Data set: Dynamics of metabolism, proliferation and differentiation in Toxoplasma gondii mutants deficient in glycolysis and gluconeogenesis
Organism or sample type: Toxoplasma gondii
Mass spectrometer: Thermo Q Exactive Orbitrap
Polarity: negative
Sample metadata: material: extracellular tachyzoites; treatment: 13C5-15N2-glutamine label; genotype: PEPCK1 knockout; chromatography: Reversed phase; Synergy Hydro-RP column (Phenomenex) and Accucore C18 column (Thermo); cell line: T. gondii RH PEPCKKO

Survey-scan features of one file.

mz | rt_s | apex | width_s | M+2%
138.012 | 978 | 7.9e4 | 2 | -
311.050 | 978 | 6.8e4 | 3 | -
671.268 | 978 | 2.1e5 | 4 | -
680.576 | 978 | 1.8e5 | 6 | -
619.354 | 978 | 1.5e5 | 9 | -
433.128 | 978 | 1.5e5 | 5 | -
933.451 | 978 | 1.1e5 | 3 | -
947.466 | 978 | 3.4e5 | 4 | 23
435.323 | 978 | 1.7e5 | 4 | -
314.177 | 978 | 1.5e5 | 8 | -
124.000 | 978 | 1.3e5 | 3 | -
487.367 | 978 | 1.3e5 | 2 | -
316.948 | 978 | 1.2e5 | 5 | -
515.131 | 978 | 1.1e5 | 6 | -
197.026 | 978 | 1.1e5 | 1 | -
196.024 | 978 | 1.1e5 | 9 | -
684.589 | 978 | 9.5e4 | 4 | -
479.349 | 978 | 7.5e4 | 2 | -
367.225 | 978 | 7.3e4 | 5 | -
315.253 | 978 | 6.9e4 | 5 | -
261.134 | 978 | 2.0e5 | 2 | -
556.258 | 978 | 1.8e5 | 3 | -
698.287 | 978 | 1.1e5 | 3 | -
219.087 | 978 | 9.2e4 | 1 | -
847.646 | 978 | 8.1e4 | 4 | -
162.981 | 978 | 6.7e4 | 4 | -
514.386 | 979 | 8.8e4 | 3 | -
800.497 | 979 | 7.4e4 | 4 | -
624.953 | 979 | 6.7e4 | 2 | -
480.310 | 979 | 6.1e4 | 3 | -
139.943 | 979 | 1.3e5 | 4 | -
383.172 | 979 | 9.5e4 | 2 | -
505.102 | 979 | 7.8e4 | 2 | -
220.146 | 979 | 7.5e4 | 3 | -
181.086 | 979 | 7.5e4 | 2 | -
499.364 | 979 | 7.4e4 | 5 | -
134.048 | 979 | 7.2e4 | 2 | -
151.025 | 979 | 6.5e4 | 5 | -
212.910 | 979 | 6.2e4 | 6 | -
177.055 | 979 | 8.3e4 | 7 | -
811.530 | 980 | 7.8e4 | 5 | -
193.050 | 980 | 6.1e4 | 2 | -
267.144 | 980 | 1.1e5 | 2 | -
158.900 | 980 | 8.3e4 | 5 | -
448.147 | 980 | 1.1e5 | 3 | -
692.460 | 980 | 9.5e4 | 2 | -
381.275 | 980 | 6.1e4 | 3 | -
771.496 | 980 | 2.5e5 | 5 | -
757.558 | 980 | 1.9e5 | 5 | -
327.232 | 980 | 1.8e5 | 3 | -
722.506 | 980 | 1.8e5 | 2 | -
745.502 | 980 | 1.7e5 | 2 | -
828.452 | 980 | 1.6e5 | 2 | -
647.320 | 980 | 1.5e5 | 3 | -
803.436 | 980 | 1.4e5 | 2 | -
785.514 | 980 | 1.2e5 | 2 | -
681.296 | 980 | 9.6e4 | 3 | -
677.495 | 980 | 9.4e4 | 3 | -
516.319 | 980 | 7.7e4 | 3 | -
779.563 | 980 | 7.5e4 | 2 | -
620.356 | 980 | 6.9e4 | 2 | -
848.651 | 980 | 6.6e4 | 3 | -
174.886 | 980 | 6.4e4 | 6 | -
215.075 | 981 | 9.4e4 | 3 | -
631.311 | 981 | 7.3e4 | 5 | -
209.045 | 981 | 6.1e4 | 3 | -
225.076 | 981 | 6.3e4 | 3 | -
211.060 | 981 | 6.3e4 | 8 | -
292.104 | 982 | 1.1e5 | 2 | -
697.448 | 982 | 8.0e4 | 2 | -
247.809 | 982 | 6.8e4 | 4 | -
216.853 | 982 | 6.8e4 | 3 | -
225.149 | 982 | 6.2e4 | 5 | -
328.183 | 982 | 6.2e4 | 2 | -
670.415 | 982 | 1.5e5 | 3 | -
231.087 | 982 | 1.5e5 | 4 | -
142.928 | 982 | 1.4e5 | 10 | -
137.046 | 982 | 8.6e4 | 1 | -
725.424 | 982 | 8.0e4 | 3 | -
137.034 | 982 | 7.8e4 | 3 | -
412.096 | 982 | 7.2e4 | 3 | -
134.048 | 982 | 7.1e4 | 2 | -
111.044 | 982 | 6.6e4 | 7 | -
168.985 | 982 | 6.3e4 | 2 | -
159.938 | 982 | 6.3e4 | 3 | -
646.330 | 982 | 6.0e4 | 2 | -
640.382 | 983 | 1.0e5 | 4 | -
139.002 | 983 | 9.6e4 | 3 | -
144.065 | 983 | 8.0e4 | 1 | -
128.042 | 983 | 6.6e4 | 2 | -
138.889 | 983 | 6.2e4 | 2 | -
463.355 | 983 | 6.9e4 | 2 | -
151.025 | 983 | 6.1e4 | 3 | -
113.988 | 983 | 1.1e5 | 5 | -
127.002 | 983 | 6.6e4 | 3 | -
311.017 | 983 | 6.6e4 | 13 | -
397.078 | 983 | 6.2e4 | 7 | -
215.165 | 983 | 6.0e4 | 2 | -
831.660 | 984 | 1.1e5 | 3 | -
330.980 | 984 | 9.0e4 | 3 | -
705.615 | 984 | 8.8e4 | 5 | -
381.152 | 984 | 8.3e4 | 7 | -
146.965 | 984 | 2.4e5 | 5 | -
419.283 | 984 | 2.2e5 | 15 | -
101.980 | 984 | 1.1e5 | 4 | -
226.801 | 984 | 8.3e4 | 4 | -
146.921 | 984 | 8.1e4 | 7 | -
695.960 | 984 | 2.4e5 | 14 | -
666.417 | 984 | 2.4e5 | 4 | -
696.448 | 984 | 2.3e5 | 15 | -
521.329 | 984 | 1.3e5 | 3 | -
778.560 | 984 | 1.2e5 | 7 | -
180.988 | 984 | 1.1e5 | 6 | -
839.486 | 984 | 7.4e4 | 5 | -
852.498 | 984 | 7.3e4 | 3 | -
412.096 | 984 | 6.9e4 | 3 | -
717.471 | 985 | 1.5e5 | 3 | -
731.630 | 985 | 1.4e5 | 5 | -
619.375 | 985 | 1.1e5 | 3 | -
684.589 | 985 | 9.2e4 | 7 | -
709.610 | 985 | 7.6e4 | 3 | -
220.146 | 985 | 7.1e4 | 3 | -
430.973 | 985 | 6.6e4 | 2 | -
515.317 | 985 | 2.5e5 | 3 | -
784.511 | 985 | 2.4e5 | 5 | -
774.482 | 985 | 1.8e5 | 4 | -
456.333 | 985 | 1.2e5 | 5 | -
229.071 | 985 | 9.7e4 | 2 | -
447.256 | 985 | 9.2e4 | 5 | -
191.006 | 985 | 8.5e4 | 6 | -
219.087 | 985 | 8.1e4 | 1 | -
227.092 | 985 | 8.0e4 | 11 | -
115.002 | 985 | 7.7e4 | 1 | -
658.437 | 985 | 7.4e4 | 2 | -
182.008 | 985 | 7.1e4 | 12 | -
191.034 | 985 | 7.0e4 | 8 | -
162.930 | 985 | 6.6e4 | 3 | -
135.030 | 985 | 7.2e4 | 2 | -
693.623 | 985 | 6.7e4 | 7 | -
229.108 | 986 | 7.4e4 | 2 | -
117.924 | 986 | 6.7e4 | 10 | -
167.836 | 986 | 2.8e5 | 6 | -
196.901 | 986 | 2.0e5 | 2 | -
198.896 | 986 | 1.1e5 | 1 | -
329.152 | 986 | 1.0e5 | 2 | -
798.525 | 986 | 8.8e4 | 4 | -
186.113 | 986 | 8.8e4 | 3 | -
772.501 | 986 | 7.3e4 | 3 | -
202.964 | 986 | 2.5e5 | 9 | -
374.132 | 986 | 2.0e5 | 3 | -
323.133 | 986 | 1.7e5 | 3 | -
353.164 | 986 | 1.6e5 | 3 | -
171.830 | 986 | 1.4e5 | 4 | -
255.233 | 986 | 1.4e5 | 7 | -
409.227 | 986 | 1.2e5 | 4 | -
844.947 | 986 | 1.2e5 | 6 | -
321.210 | 986 | 1.1e5 | 10 | -
187.060 | 986 | 1.1e5 | 6 | -
172.957 | 986 | 8.4e4 | 9 | -
754.494 | 986 | 8.2e4 | 3 | -
800.498 | 986 | 7.7e4 | 4 | -
310.178 | 986 | 7.6e4 | 2 | -
624.954 | 986 | 7.2e4 | 3 | -
397.078 | 986 | 7.1e4 | 3 | -
788.492 | 986 | 6.3e4 | 3 | -
620.377 | 986 | 6.1e4 | 4 | -
644.395 | 986 | 1.4e5 | 3 | -
618.378 | 986 | 1.4e5 | 5 | -
887.565 | 986 | 1.3e5 | 11 | -
505.102 | 986 | 7.6e4 | 1 | -
289.129 | 986 | 6.8e4 | 1 | -
128.034 | 987 | 9.1e4 | 7 | -
341.196 | 987 | 7.8e4 | 7 | -
856.607 | 987 | 7.9e4 | 4 | -
299.259 | 988 | 2.3e5 | 16 | -
544.351 | 988 | 1.2e5 | 10 | -
275.168 | 988 | 1.1e5 | 4 | -
361.998 | 988 | 8.2e4 | 3 | -
154.013 | 988 | 1.3e5 | 7 | -
267.143 | 988 | 1.0e5 | 2 | -
321.174 | 988 | 7.1e4 | 5 | -
619.327 | 988 | 6.9e4 | 7 | -
287.971 | 988 | 6.0e4 | 3 | -
152.977 | 988 | 1.1e5 | 8 | -
169.024 | 988 | 7.3e4 | 4 | -
137.046 | 988 | 6.6e4 | 2 | -
666.604 | 988 | 1.1e5 | 4 | -
505.340 | 988 | 6.4e4 | 4 | -
515.316 | 989 | 2.2e5 | 5 | -
847.646 | 989 | 7.6e4 | 4 | -
645.963 | 989 | 6.4e4 | 4 | -
724.426 | 990 | 2.2e5 | 2 | -
574.270 | 990 | 7.7e4 | 3 | -
624.349 | 990 | 6.1e4 | 2 | -
640.383 | 990 | 1.2e5 | 5 | -
504.344 | 990 | 1.1e5 | 2 | -
556.259 | 990 | 9.8e4 | 3 | -
225.149 | 990 | 7.5e4 | 6 | -
219.983 | 990 | 7.3e4 | 3 | -
284.114 | 990 | 6.1e4 | 4 | -
